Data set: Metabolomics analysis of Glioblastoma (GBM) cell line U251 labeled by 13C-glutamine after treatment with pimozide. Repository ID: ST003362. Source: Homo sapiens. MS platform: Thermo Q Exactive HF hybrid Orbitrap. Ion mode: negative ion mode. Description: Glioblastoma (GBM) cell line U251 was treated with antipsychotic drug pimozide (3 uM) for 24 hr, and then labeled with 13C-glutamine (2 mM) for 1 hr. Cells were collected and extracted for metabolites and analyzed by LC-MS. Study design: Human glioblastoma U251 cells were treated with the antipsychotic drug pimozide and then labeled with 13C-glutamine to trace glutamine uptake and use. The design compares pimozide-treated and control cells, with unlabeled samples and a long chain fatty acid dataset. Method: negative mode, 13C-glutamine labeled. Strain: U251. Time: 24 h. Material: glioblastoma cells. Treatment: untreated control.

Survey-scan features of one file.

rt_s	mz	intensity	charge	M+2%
66	131.045	2.2e6	-	-
66	315.080	2.1e6	-	-
66	364.061	1.7e6	-	-
67	271.021	4.8e6	-	-
67	266.006	3.8e6	1	-
67	266.980	2.4e6	-	-
67	379.063	1.8e6	-	-
67	347.096	1.6e6	-	-
67	384.080	2.0e6	-	-
67	189.052	1.9e6	-	-
68	210.028	1.3e7	-	-
68	78.959	4.5e6	-	-
68	232.010	1.9e6	-	-
68	329.987	1.7e6	-	-
68	135.030	2.0e7	1	-
68	289.969	1.7e6	-	-
68	166.975	2.5e6	-	-
68	164.039	1.7e6	-	-
70	579.026	3.1e6	-	-
71	154.928	1.3e7	-	-
71	565.047	8.7e6	1	5
71	156.925	4.5e6	-	-
71	587.029	3.3e6	1	-
72	197.808	7.4e7	1	48
72	195.811	6.2e7	-	-
72	96.969	2.8e7	-	-
72	201.802	7.7e6	1	9
72	193.815	3.7e6	-	-
72	402.994	1.9e6	-	-
72	191.020	1.8e6	-	-
72	308.098	5.8e6	1	-
73	168.991	2.0e6	-	-
74	105.019	1.9e6	-	-
74	326.759	1.9e6	-	-
75	256.059	8.7e6	1	31
75	271.999	7.2e6	1	5
75	287.052	4.9e6	1	-
75	293.981	2.3e6	-	-
76	130.062	1.5e7	-	-
76	88.040	8.8e6	1	-
76	166.039	6.8e6	-	-
76	168.036	2.0e6	-	-
77	188.021	3.3e6	1	33
78	160.062	5.8e7	-	-
78	203.067	6.1e6	1	-
78	218.020	2.2e6	-	-
78	142.051	1.9e6	1	-
78	759.127	1.6e6	1	6
78	606.073	6.1e7	1	7
78	161.065	3.7e6	1	-
78	628.056	1.4e7	1	6
78	176.056	1.0e7	-	-
78	158.046	2.0e6	1	-
78	628.558	1.7e6	1	-
79	192.033	4.2e6	1	5
79	686.015	2.4e6	1	42
79	132.012	2.0e6	-	-
79	289.069	2.2e6	1	30
79	347.075	2.0e6	1	-
80	240.002	1.9e6	1	-
81	197.808	3.4e7	1	47
81	195.811	2.8e7	-	-
81	201.802	3.3e6	-	-
81	193.815	1.7e6	-	-
81	268.800	3.1e6	-	-
81	153.982	2.4e6	-	-
81	192.051	2.3e6	1	-
81	212.887	2.1e6	-	-
81	270.797	1.9e6	-	-
81	266.803	1.9e6	-	-
81	102.957	7.7e6	1	34
83	155.046	2.1e6	-	-
83	263.097	1.7e6	1	-
83	217.083	2.9e6	1	-
83	162.041	1.7e7	1	1
84	481.976	2.9e6	-	-
84	236.023	3.1e6	1	5
84	96.960	2.2e6	-	-
84	88.988	1.9e6	-	-
84	195.051	2.2e6	1	-
84	505.988	8.7e7	1	3
84	482.960	7.3e6	1	4
84	425.080	2.6e6	1	11
84	184.986	2.4e6	1	-
84	326.064	2.2e6	1	37
84	527.969	2.7e7	1	3
84	191.020	6.6e6	1	-
84	308.098	5.4e6	1	3
84	133.014	1.7e6	1	-
85	538.960	3.6e6	1	-
85	549.951	3.4e6	-	-
85	585.929	2.9e6	1	31
85	504.942	1.8e6	-	-
85	347.075	3.9e6	1	33
85	166.018	6.2e6	1	5
86	269.054	4.5e6	1	33
86	87.009	4.5e6	1	-
87	160.842	2.0e7	-	-
87	190.018	2.7e6	-	-
87	112.040	2.5e6	1	-
88	164.836	6.0e6	-	-
88	162.839	1.9e7	1	-
88	201.802	2.2e6	-	-
88	197.808	2.2e7	-	-
88	195.811	1.8e7	-	-
88	199.805	1.1e7	-	-
89	162.023	2.8e6	-	-
90	132.030	1.7e6	-	-
90	175.036	2.1e6	1	-
92	521.982	3.7e6	1	-
92	119.017	6.7e6	-	-
92	289.017	3.9e6	1	25
92	133.014	1.8e8	1	12
92	137.028	1.2e8	1	1
92	136.024	1.7e7	-	-
92	115.004	9.5e6	-	-
92	190.973	5.8e6	1	33
92	293.031	5.2e6	-	-
92	194.986	3.6e6	-	-
93	212.955	2.2e6	1	29
94	191.020	7.2e6	1	12
94	322.044	6.9e6	1	2
94	195.033	3.2e6	1	2
95	426.022	2.3e7	1	3
95	483.980	2.9e6	1	36
95	448.004	1.6e6	1	-
96	144.030	2.9e6	1	-
96	103.004	4.6e6	1	-
97	197.808	1.0e7	-	-
97	160.842	8.7e6	1	92
97	195.811	8.1e6	-	-
97	199.805	4.7e6	1	21
97	164.836	2.6e6	-	-
97	117.019	2.7e6	1	-
99	146.046	8.7e7	1	1
99	204.004	7.4e6	1	32
99	116.035	3.5e6	1	-
99	214.033	3.3e6	-	-
99	260.038	2.6e6	1	-
99	293.099	2.0e6	1	-
99	98.025	1.9e6	1	-
99	112.986	3.7e7	-	-
100	68.996	3.6e6	-	-
100	247.976	1.7e6	-	-
100	112.040	1.2e7	1	-
100	190.018	1.0e7	-	-
100	192.033	5.5e6	1	5
100	146.983	3.0e6	-	-
100	150.031	1.3e7	-	-
100	116.072	6.9e6	1	-
100	275.088	3.8e6	1	-
100	157.012	3.5e6	1	-
100	323.028	3.4e6	1	-
100	173.009	3.1e6	-	-
100	201.038	3.0e6	-	-
100	346.055	2.4e6	1	-
100	148.024	1.8e6	-	-
100	89.024	2.1e8	1	1
100	174.041	2.0e8	1	1
100	145.014	1.2e7	1	2
100	231.062	8.1e6	1	-
100	259.004	6.4e6	1	4
100	130.051	6.2e6	1	-
100	662.101	6.1e6	1	7
100	261.072	5.5e6	1	5
100	442.017	3.7e6	1	-
100	206.067	3.4e6	1	-
100	105.038	2.7e6	-	-
100	101.024	2.5e6	1	-
100	187.072	2.3e6	1	-
100	233.030	2.3e6	1	-
100	540.052	1.8e6	1	-
100	742.068	1.7e6	1	-
100	203.067	1.7e6	-	-
100	178.054	3.6e6	1	9
101	310.090	1.7e6	-	-
101	613.161	6.6e6	1	-
101	618.177	2.9e6	1	13
101	306.076	2.5e8	1	4
101	311.093	5.3e7	1	4
101	148.044	4.5e6	-	-
101	635.142	3.3e6	1	14
101	309.088	2.5e6	-	-
101	328.058	1.8e7	1	4
101	333.075	3.8e6	1	-
102	217.083	5.7e6	1	1
102	364.035	1.8e6	-	-
104	386.017	2.5e6	1	35
104	129.019	3.1e6	1	-
105	147.030	2.0e7	1	1
105	152.047	2.3e6	-	-
108	92.928	6.9e6	-	-
108	160.842	1.3e7	-	-
108	162.839	1.2e7	-	-
108	94.925	4.8e6	-	-
108	164.836	3.9e6	-	-
108	199.805	3.6e6	-	-
109	102.957	5.0e6	-	-
113	191.020	5.3e7	1	12
113	194.030	4.3e6	-	-
